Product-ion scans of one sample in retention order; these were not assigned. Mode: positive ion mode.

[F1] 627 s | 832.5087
166.1058 125
167.9793 156
170.1096 115
173.0760 376
236.0285 530
272.9630 117
287.1398 159
354.2178 117
439.2160 135
479.2897 138
552.2727 140
575.4891 183
576.2595 149
576.3167 122
577.2651 274
625.9556 117
658.4327 105
704.1077 136
751.3494 117
803.2167 112
830.1521 141
832.5093 999

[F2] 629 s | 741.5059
109.0996 38
165.1255 32
175.1530 31
263.2055 25
307.2644 17
334.1208 19
337.2878 22
380.2876 19
451.2508 22
461.2096 25
463.2894 17
557.9855 20
599.5031 55
600.5053 48
601.5076 30
602.5411 20
603.3979 27
618.5542 26
686.4265 18
737.5227 29
738.5356 17
741.5021 999

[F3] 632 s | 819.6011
133.0762 145
158.9672 274
173.1277 147
221.0824 348
345.1683 156
418.0360 219
593.3298 152
601.5111 207
606.5685 184
625.3773 159
654.4367 179
662.5590 163
669.4204 129
685.4512 203
697.5196 143
705.4540 147
707.4691 251
734.9510 150
735.5322 175
816.0444 161
816.5752 186
817.5743 999

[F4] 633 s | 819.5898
177.1290 96
220.0378 128
303.0399 89
308.8203 84
389.2329 145
411.1981 84
466.3265 146
514.0247 99
532.9988 101
543.3456 116
663.5131 98
685.0640 112
685.4259 99
698.9536 151
705.4119 98
705.4802 110
707.4521 92
760.2957 92
803.2184 121
815.5579 101
817.5806 458
819.5999 999

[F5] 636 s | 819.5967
97.0966 83
117.9560 54
137.1319 70
158.1905 54
202.0400 69
293.1702 66
361.1130 80
472.1730 93
475.2483 51
537.2864 47
602.4955 56
644.3809 73
675.7648 123
705.4881 59
706.4414 59
707.4592 174
708.4705 132
730.9536 111
749.2783 61
762.5045 87
817.5803 170
819.5968 999

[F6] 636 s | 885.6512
246.1246 206
283.0092 137
308.9664 106
359.2652 137
439.2260 108
449.1361 104
461.1935 194
489.0911 121
499.2563 118
500.7200 161
503.1076 104
574.4647 98
651.1434 141
681.2634 123
701.4929 120
716.9482 182
735.2433 104
762.4899 161
829.5905 125
882.6140 121
883.6877 104
885.6531 999

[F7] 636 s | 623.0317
165.1682 59
191.9610 55
208.9588 56
248.9856 66
268.9289 57
290.9366 59
331.9538 105
336.9543 62
351.9632 157
393.9762 121
394.9875 55
411.9773 66
413.9851 92
455.9895 137
475.9977 111
477.0088 54
477.9957 308
540.0045 999
541.0002 110
558.0171 321
621.4524 55
623.0356 845

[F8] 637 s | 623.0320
125.9999 77
170.9659 67
227.9293 80
288.9262 64
311.0067 62
329.9514 53
353.9547 62
371.9648 58
373.9658 87
392.9847 78
393.9729 112
413.9781 64
415.9712 258
455.9480 62
455.9846 111
475.9588 91
475.9970 185
477.9853 235
478.9852 124
540.0070 680
558.0266 177
623.0356 999

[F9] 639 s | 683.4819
97.0981 140
117.0917 275
131.0324 124
169.0870 148
193.1259 144
232.1392 142
274.0267 138
305.9971 108
337.2743 183
359.2486 118
409.7498 189
437.7816 199
438.2801 229
462.1278 126
513.3826 150
517.9631 114
591.2774 315
615.2515 110
615.4927 999
616.4897 628
617.4962 275
681.2728 493

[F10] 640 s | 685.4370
115.9629 70
365.9846 64
389.2572 57
391.3543 64
432.2480 62
447.3032 74
467.3033 66
484.4034 49
489.3920 62
495.3233 75
503.1822 51
514.9883 51
562.3566 52
582.9997 78
611.8973 70
615.4923 573
616.4963 282
617.4954 158
618.5053 61
682.2723 70
683.4641 58
685.4343 999

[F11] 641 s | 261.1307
115.9568 54
124.9640 154
171.0992 138
175.1095 159
176.0430 125
184.0976 111
185.1360 125
190.9626 90
191.0943 132
200.1146 115
210.8822 120
216.1151 109
230.8702 93
261.1284 999

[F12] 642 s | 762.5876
107.0919 81
120.9650 157
191.9235 55
262.1591 84
280.1617 109
301.2058 61
306.1366 55
352.9607 55
382.2335 107
495.3763 80
538.3633 100
539.3607 77
599.5084 113
604.4698 88
606.4839 73
621.4681 68
622.5416 55
650.4688 211
651.4634 61
683.5070 68
720.4747 55
762.5854 999

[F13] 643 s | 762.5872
164.0053 91
246.1209 65
288.1209 116
306.1352 110
324.1469 80
352.1333 67
382.2245 60
446.2717 82
492.3318 93
494.3471 115
520.3289 57
530.3839 80
538.3423 128
539.3515 77
599.5133 103
606.4771 113
608.4728 66
619.0800 56
621.4814 66
650.4619 78
651.4647 153
762.5864 999

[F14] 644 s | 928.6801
217.1011 189
241.0481 142
266.9904 102
272.9746 160
287.0050 225
362.1540 132
389.2394 112
576.4211 140
578.2917 120
583.2795 110
584.9198 98
601.5030 239
618.3688 169
621.4670 106
642.5282 94
762.4255 156
858.5831 130
868.6500 122
869.6534 110
926.5685 116
926.6431 207
928.6844 999

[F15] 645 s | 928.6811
305.0953 129
316.1418 111
333.3405 92
341.0143 117
358.0340 88
381.1639 127
428.1834 111
446.1153 131
489.9655 152
539.1298 113
578.5280 103
594.0332 88
599.5096 113
691.4883 127
736.0691 141
763.4954 90
776.5649 92
781.0154 138
844.0847 99
858.5101 143
868.6496 159
928.6882 999

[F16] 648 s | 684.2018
147.0658 173
167.0540 296
207.0345 296
221.0837 366
223.0594 273
225.0406 394
239.0959 382
241.0938 185
267.0014 219
281.0547 425
285.0084 220
299.0630 171
341.0190 774
342.0393 178
355.0685 454
356.0686 339
359.0299 999
360.0316 484
361.0336 215
400.9895 185
429.0918 323
430.0855 446

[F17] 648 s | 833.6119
121.0081 115
147.0658 144
207.0282 185
221.0858 143
225.0390 241
236.0303 201
239.0882 166
267.0873 117
281.0523 264
285.0966 579
299.0555 317
341.0180 148
355.0679 521
356.0631 142
357.0688 170
359.0262 218
415.0240 187
429.0890 154
661.4542 107
722.4831 107
831.6110 664
833.6206 999

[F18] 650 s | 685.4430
100.9886 612
129.9853 588
147.0624 457
209.0213 596
221.0999 937
221.1325 596
225.0395 418
264.1755 612
288.0060 635
341.0121 619
351.7240 527
355.0717 968
357.0770 612
359.0093 441
396.2915 542
400.9939 457
429.1074 573
430.0851 496
489.0493 418
641.5854 403
647.0301 619
682.2644 999

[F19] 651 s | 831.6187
147.0620 451
167.0578 280
221.0903 303
239.0985 483
263.2433 251
265.0661 274
267.0850 451
281.0516 264
285.0976 255
301.0605 290
314.8907 284
319.2068 342
355.0713 999
356.0710 609
359.0283 300
378.2677 271
413.2640 293
415.0376 370
707.1239 274
718.4421 271
721.4637 470
798.0406 280

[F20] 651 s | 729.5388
184.0626 107
185.0092 100
203.1834 127
337.1572 90
338.2226 117
352.0555 87
389.2281 112
463.2872 132
527.3516 122
562.2420 105
660.5695 80
660.9910 90
670.5702 112
685.3643 168
685.4332 265
686.4396 176
687.4759 122
696.0623 138
706.7394 115
727.4648 117
727.5063 137
729.5419 999

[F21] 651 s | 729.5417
172.9835 97
176.9877 122
219.1761 148
228.0435 76
233.1045 77
254.9930 92
269.0231 118
300.2021 106
366.8516 119
459.0476 73
475.3002 79
496.9883 97
619.4542 92
669.5941 131
685.4355 401
686.4303 270
688.9110 188
726.1669 113
726.5125 112
727.4919 224
727.9708 239
729.5401 999

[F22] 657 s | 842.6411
173.0984 142
191.2304 123
228.1406 91
229.9767 93
244.1612 94
279.0856 67
331.1343 71
339.1501 85
361.2429 80
418.2896 70
495.2541 84
537.0905 99
561.1661 67
590.2254 65
730.5309 102
770.3173 110
839.6049 69
840.5710 74
840.6199 194
840.6708 114
841.1405 117
842.6447 999

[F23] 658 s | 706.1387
117.9609 950
184.0730 600
186.1240 508
223.1484 616
293.1597 633
372.1055 783
380.2319 550
401.0355 824
437.7882 666
438.7720 516
554.3656 950
562.4966 858
593.4122 716
599.0320 608
607.3849 516
607.4188 999
608.3845 591
663.4459 950
664.3842 566
675.2844 666
703.5213 583
704.5196 516

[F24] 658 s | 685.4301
173.0013 144
176.9822 160
217.0905 239
342.0068 163
432.1436 220
485.1314 157
491.3954 157
546.3755 228
552.3257 122
555.3932 130
558.0204 182
593.2684 187
600.9937 141
604.9968 128
605.9920 171
618.5060 179
619.2434 155
637.9634 141
638.3335 198
641.5120 179
683.2598 225
685.4226 999

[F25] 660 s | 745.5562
133.9894 18
158.9758 20
179.1038 22
191.0285 17
223.0619 22
226.9486 18
252.8737 20
462.2239 19
463.3311 17
511.1770 17
521.3073 80
522.3353 22
523.2629 26
559.3277 16
633.4358 270
633.5271 17
634.4290 126
635.4458 37
635.4913 21
723.1869 18
743.5751 78
745.5604 999

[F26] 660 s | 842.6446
141.1279 42
204.0211 29
219.0309 41
236.0276 72
336.1441 43
422.9995 31
448.1896 26
488.2513 43
521.2807 36
575.5263 35
581.0112 27
600.3801 57
618.2793 35
619.3603 27
633.4335 30
731.4963 54
732.5386 66
757.9553 27
820.5560 57
839.4843 37
840.6346 126
842.6433 999

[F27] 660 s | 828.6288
194.1257 194
207.1311 136
222.1604 74
236.0276 79
291.2176 90
325.2139 70
328.3990 78
340.1415 96
379.2789 101
391.2797 999
392.2885 144
486.9597 112
575.4116 100
576.3052 98
576.4300 90
716.5300 83
717.5205 96
718.4948 78
719.4768 94
781.4788 83
825.7609 71
828.6293 442

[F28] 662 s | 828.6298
165.0611 37
194.1289 41
207.1309 43
222.1598 98
267.1727 44
279.1559 59
308.8696 41
391.2832 631
391.3403 42
392.2794 79
542.9607 46
575.4229 56
693.2222 42
712.9963 41
745.5707 52
756.4764 44
761.0422 50
773.3727 40
773.5052 52
825.3836 51
826.1144 44
828.6267 999

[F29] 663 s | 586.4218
255.9821 253
265.2477 82
318.1981 307
353.2093 269
359.9492 91
377.3150 159
378.0307 189
436.0921 99
443.3202 110
452.2447 93
474.8769 217
516.9528 104
518.9807 148
519.1663 74
519.2657 115
546.9495 140
571.3653 71
583.2868 77
583.4704 373
584.4134 80
584.4918 88
586.4290 999

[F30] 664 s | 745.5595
142.9531 39
194.9986 28
195.0704 28
320.0326 35
331.1938 28
391.1880 30
407.3515 36
409.1947 31
459.3000 28
521.3047 149
524.3384 29
589.2812 45
601.5394 30
633.3790 48
633.4412 245
634.4427 134
635.4578 125
675.4935 28
703.0098 29
719.9963 36
743.5691 55
745.5638 999

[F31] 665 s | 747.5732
393.2092 31
409.1735 23
445.2762 25
459.2307 32
521.3124 61
523.3124 34
523.3378 51
613.8950 27
633.4310 54
634.1063 25
634.4299 56
635.4537 231
636.4532 94
637.4483 26
705.1036 24
706.4841 24
706.8072 27
744.5852 25
745.4333 25
745.5667 207
745.6752 26
747.5765 999

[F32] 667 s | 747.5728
125.0980 15
147.0083 13
194.9984 14
265.2627 14
346.1362 16
355.0151 20
357.2398 14
409.1860 13
411.3663 12
415.0125 15
521.2906 22
523.3188 60
613.2375 13
633.4266 39
635.4540 217
636.4169 15
636.4640 57
637.4746 23
660.2578 16
744.5919 23
745.5624 168
747.5732 999

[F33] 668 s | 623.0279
132.9871 97
179.1012 116
289.9451 146
290.9254 97
329.9564 112
331.9521 296
336.9497 100
371.9704 101
393.9733 280
413.9862 105
415.9715 239
435.9644 95
455.9918 326
457.9786 264
476.0016 306
477.9857 268
540.0078 944
540.9957 183
558.0229 405
560.0276 99
621.2927 118
623.0324 999

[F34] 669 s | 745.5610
142.9519 27
151.0687 34
184.0753 31
216.8609 29
411.1921 29
486.3335 29
503.3139 48
505.4602 27
506.3171 27
521.3047 129
522.2593 43
633.4326 247
634.4503 116
635.4424 70
636.4189 33
636.4615 60
665.2184 41
683.5917 28
742.4853 42
742.5464 41
743.5478 30
745.5596 999

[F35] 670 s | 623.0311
133.9755 69
184.9777 88
224.9701 84
226.9503 60
269.9362 138
274.9259 59
311.9506 65
312.9462 60
331.9621 121
351.9586 69
393.9735 142
413.9804 151
415.9739 166
455.9861 90
475.9919 148
477.9905 463
519.7623 71
540.0065 549
558.0152 316
620.3583 81
621.4352 81
623.0290 999

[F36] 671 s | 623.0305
115.9716 89
222.0208 71
254.9185 81
264.9332 78
265.9631 95
268.9366 70
289.9416 75
331.9536 117
351.9632 150
371.9320 86
391.9774 84
415.9798 204
455.9902 113
457.9917 99
476.0018 204
477.9879 270
540.0060 886
558.0123 250
602.0563 74
621.3193 78
621.4283 128
623.0357 999

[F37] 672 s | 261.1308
107.0589 189
148.0938 126
175.0846 128
186.0317 95
192.8778 100
228.8956 171
230.8774 85
241.1409 206
259.2178 121
261.1297 999

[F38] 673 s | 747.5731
194.1309 27
265.2411 25
347.2102 25
391.2714 22
409.1968 44
411.1941 39
411.2341 30
441.0426 22
459.3035 25
521.3101 176
522.3124 59
523.3115 59
633.4362 274
634.4307 105
635.4504 238
636.4389 51
718.9925 28
725.8021 27
744.0282 35
744.4353 31
745.5556 999
747.5729 976

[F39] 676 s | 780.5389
115.9642 133
146.9838 85
184.0729 999
185.0793 97
216.9236 115
301.1576 87
445.2542 110
459.1600 55
531.3225 65
575.4926 133
575.5390 73
582.8463 78
643.5186 113
649.9506 67
692.9628 103
726.1709 165
736.9733 53
741.0278 73
755.4679 123
761.4208 80
777.6017 87
778.5793 117

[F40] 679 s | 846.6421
163.1503 71
179.0632 100
195.0301 69
254.9842 100
263.0866 86
265.9666 104
405.0873 90
409.1806 85
531.3068 92
575.4876 89
576.2518 85
604.4368 75
622.3914 100
727.3751 90
734.5200 165
775.0534 83
777.9713 85
782.7084 75
784.9274 75
816.0209 89
843.5704 102
846.6414 999

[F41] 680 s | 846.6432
274.2737 63
295.0949 81
409.1855 65
423.1257 81
495.0457 79
495.2789 76
517.7707 54
604.4458 73
622.4005 74
622.4387 55
689.0991 61
700.9767 64
734.5233 204
734.5591 221
781.5121 79
791.7415 71
822.5407 80
844.4732 73
844.5613 76
844.5988 77
844.6647 65
846.6352 999

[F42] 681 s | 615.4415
157.9813 96
167.9914 124
205.0435 135
242.0145 101
253.2029 91
266.9796 126
386.3422 101
439.0060 112
451.4797 108
575.9889 59
594.9322 77
612.2524 82
612.5513 58
613.3953 84
615.4396 999

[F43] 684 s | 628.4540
133.0914 81
167.9942 91
262.0329 73
323.2993 66
345.0606 53
355.2614 77
363.1740 52
383.0377 47
463.0666 79
472.0157 53
505.3501 54
508.9480 67
525.1844 67
582.0528 64
587.0104 47
596.4626 46
620.8887 33
625.0199 45
625.4312 33
626.2811 48
626.6080 47
628.4514 999

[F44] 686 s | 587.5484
122.0606 127
135.0036 88
167.9914 184
337.1232 57
450.3091 100
450.9988 60
451.2592 70
493.3671 108
496.0515 69
518.9767 65
584.6000 45
587.5435 999

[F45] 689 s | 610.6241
176.1470 140
229.0558 135
281.2944 95
282.2793 999
283.2160 129
283.2708 214
299.3125 311
301.2968 147
309.3029 92
309.3601 145
310.3027 631
311.3006 165
311.3299 128
327.3416 349
328.3052 99
374.9810 111
443.3424 115
565.5359 133
591.4410 92
607.2700 147
607.7145 104
609.0854 271

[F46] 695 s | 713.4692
141.0873 72
162.9883 94
181.0440 69
311.1600 86
321.2619 76
389.2478 45
488.5650 55
515.4482 30
519.0147 58
547.9939 38
560.1429 65
643.0386 68
667.1601 59
668.2982 42
694.3884 87
695.2051 78
711.2766 78
713.4647 999

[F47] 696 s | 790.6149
120.9841 54
163.9813 67
239.2423 76
327.2335 67
420.2753 213
421.0675 83
421.2716 149
422.2804 63
575.5046 164
592.2513 56
661.9867 106
704.6212 64
722.3904 81
722.6284 999
723.5424 85
723.6329 614
723.6965 61
724.6676 72
725.6406 53
743.6285 61
765.2313 89
788.5931 81

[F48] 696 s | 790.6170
120.9888 45
164.1546 55
184.0446 61
185.9863 61
359.3008 63
391.1990 51
402.2560 46
420.2624 174
421.2625 47
443.2038 46
493.3793 40
513.0247 45
576.7463 59
593.2761 36
717.9478 36
722.6307 999
723.6329 349
724.6398 126
749.3577 58
788.2109 66
788.8840 42
790.6060 138

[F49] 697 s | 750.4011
279.1755 40
409.3016 43
438.2790 29
565.3384 41
589.5452 41
619.3193 39
659.2283 33
665.9791 39
681.2701 28
691.4699 49
693.3428 50
696.3426 71
705.4744 40
709.3801 999
710.3210 79
710.3812 534
711.3672 548
712.3741 141
713.3798 38
713.4642 77
714.4919 51
748.6706 32

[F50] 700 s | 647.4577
245.1204 114
278.9763 136
291.1223 114
297.2041 120
345.1490 99
347.1821 116
347.2064 99
369.2473 85
370.2547 151
385.2318 89
391.0107 99
395.2238 128
441.2953 316
489.8596 122
510.0105 146
525.4672 102
567.6910 100
644.3743 137
644.4515 156
644.4785 228
644.9653 194
647.4528 999

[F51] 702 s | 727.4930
167.9870 144
340.1628 56
422.3260 105
617.4150 126
642.3829 127
684.8125 83
685.4318 138
686.2814 80
689.0013 61
691.2775 42
719.0434 83
725.4152 65
725.8364 113
727.4909 999

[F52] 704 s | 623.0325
140.0208 115
187.9758 167
246.9452 114
284.9551 113
309.9705 92
329.9894 154
331.9648 155
366.0809 93
393.9964 227
394.9954 160
415.8979 121
456.0180 270
475.9970 111
478.0067 312
520.0148 97
539.9526 134
540.0323 999
541.0163 135
558.0186 187
558.0544 143
620.5269 114
621.4101 135

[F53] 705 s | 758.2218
147.0642 182
149.0428 280
225.0428 258
239.0980 469
241.0965 199
248.9921 152
281.0515 176
282.0535 209
299.0583 999
300.0615 335
301.0479 147
341.0142 347
342.0202 214
355.0673 452
359.0295 684
361.0257 161
415.0333 179
429.0962 226
430.0847 140
431.0880 186
503.1024 206
713.4765 164

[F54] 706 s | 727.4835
115.9690 45
200.0817 42
301.1584 39
333.2068 24
337.2715 67
401.2090 36
442.2912 43
573.1888 35
583.4535 42
627.5421 32
642.9836 38
685.4437 62
686.4495 38
687.4642 24
704.9553 69
724.5732 35
724.8467 47
725.1508 19
725.3502 36
725.4822 102
725.5807 29
727.4846 999

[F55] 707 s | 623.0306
122.0002 113
212.9189 137
247.0928 124
269.9386 242
290.9193 134
322.0623 115
349.9743 134
373.9581 153
393.9663 371
411.9951 147
413.9849 140
414.9674 164
415.0098 121
447.2920 181
457.9850 118
476.0030 213
477.9804 403
519.9966 149
540.0031 999
558.0146 504
619.3513 175
623.0336 989

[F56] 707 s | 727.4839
197.1050 30
345.6564 22
388.9111 27
417.2136 29
422.3178 21
499.2350 24
548.2938 24
562.5007 20
567.3559 33
593.3644 24
615.3109 23
642.3562 28
643.3962 18
653.5476 28
664.0059 29
685.4252 36
686.4534 23
724.8256 45
725.4465 33
725.6702 34
725.8210 34
727.4767 999

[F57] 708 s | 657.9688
254.9931 999
282.1188 904
494.6020 510
516.8506 457
523.2070 829
567.0450 447
591.4597 489
594.3032 298
596.9895 840
615.0081 393
621.0697 447
654.8557 457

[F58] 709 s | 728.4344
167.9823 545
243.9795 472
400.2504 485
415.2598 478
442.2104 400
480.3777 539
603.3256 570
604.4024 442
627.3864 394
641.4617 642
642.3147 515
661.9585 388
685.5516 351
725.2250 805
725.4239 999
725.5643 570
725.8290 527
726.1118 527
726.3839 357
726.4169 424
726.5646 345
726.9237 575

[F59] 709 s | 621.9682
177.0357 31
284.9537 30
330.8868 33
331.3618 32
331.9298 27
352.0045 48
353.9496 27
394.0372 30
414.0840 24
475.9290 30
476.0317 25
481.5721 30
494.0857 29
539.9297 49
540.0004 85
540.1006 42
541.0572 30
541.9669 24
557.9382 68
579.9214 24
619.4805 24
621.9599 999

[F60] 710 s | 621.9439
135.9259 524
246.1235 491
289.9334 317
393.9023 666
415.9642 442
455.8838 377
477.8785 502
477.9881 999
535.2332 480
536.0137 399
539.8987 720
540.0269 983
540.0978 742
542.0349 344
553.3706 306
553.9692 322
583.0139 344
619.2409 551
619.4169 306
619.4918 322
620.2930 371
620.3741 508

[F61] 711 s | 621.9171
186.9597 136
229.9160 141
248.0044 204
289.8792 182
292.0426 160
336.9975 173
351.9595 227
354.9601 170
393.8883 151
393.9615 244
394.9511 158
396.0301 151
413.9772 283
415.9739 237
455.9427 158
457.9883 161
475.9919 556
476.4272 148
477.9992 553
503.1530 143
540.0133 999
558.0105 603

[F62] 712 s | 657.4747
135.9717 120
299.0508 105
327.1419 127
370.0176 99
393.0066 51
429.3033 87
495.1517 90
552.9956 67
577.0167 90
589.4479 81
615.0289 51
616.2689 43
655.7935 61
657.4716 999

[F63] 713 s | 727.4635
243.9982 13
252.8641 10
268.1352 13
319.2164 13
337.1622 10
359.0396 11
488.9493 19
506.3359 12
547.2057 8
580.3619 11
599.5831 11
644.0420 8
664.2656 9
675.3414 13
690.9448 9
693.4678 11
704.4550 10
724.8173 12
725.1516 75
725.4467 27
725.8293 14
727.4653 999

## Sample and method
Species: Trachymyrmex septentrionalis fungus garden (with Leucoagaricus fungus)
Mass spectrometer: maXis
Study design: Fungus gardens of the ant Trachymyrmex septentrionalis were collected from colonies at several sites and extracted with dichloromethane-methanol. The study is a survey of fungus garden chemistry by LC-MS/MS, with solvent blanks and standard mixes as controls.
Method: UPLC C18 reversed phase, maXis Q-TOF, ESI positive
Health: healthy
Setting: Georgia (colony collection site)
Material: fungus garden
Extract: dichloromethane-methanol 2:1
Latitude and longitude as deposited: 33.08 N, 81.77 W
Data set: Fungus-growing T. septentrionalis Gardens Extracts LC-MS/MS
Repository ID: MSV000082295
